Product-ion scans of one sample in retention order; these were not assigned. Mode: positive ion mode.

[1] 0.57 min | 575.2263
173.0547:183 191.0654:48 203.0653:606 221.0760:121 251.0864:778 269.0966:77 299.1071:999 575.2260:102

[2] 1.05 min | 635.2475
185.0547:328 203.0653:135 233.0759:824 251.0863:140 281.0966:999 299.1068:118 329.1180:998 605.2370:127 635.2474:237

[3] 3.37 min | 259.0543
100.0757:215 158.9784:25 187.0097:17 231.1494:5 259.0544:999

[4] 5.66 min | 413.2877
87.0442:22 345.1665:17 372.1666:37 372.2585:31 381.2619:13 381.2838:14 413.2881:999

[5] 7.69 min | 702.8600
90.9767:497 158.9642:578 226.9517:999 294.9384:32 362.9267:120 430.9140:379 498.9014:80 566.8892:138 634.8764:23

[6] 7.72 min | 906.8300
80.9481:39 90.9767:302 158.9642:367 216.9231:69 226.9517:999 294.9384:63 352.8981:32 362.9268:288 430.9142:118 498.9017:96 566.8895:112 634.8768:278 702.8646:201 770.8513:143 838.8395:30

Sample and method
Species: Methylobacter tundripaludum
Acquired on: Q-Exactive
Study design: Non-targeted MS/MS screening of natural products from the methanotroph Methylobacter tundripaludum. Wild type, a knockout mutant and 15N-labelled cultures were analysed, along with chromatographic fractions for structure elucidation.
Preparation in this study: Q-Exactive LC-MS/MS with collision energy 15 or stepped; HPLC fractions of extract re-analysed.
Sample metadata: method: stepped collision energy
Dataset: Methylobacter Natural Product Discovery
Keywords: Natural Products, Mass spectrometry, MS/MS, Discovery
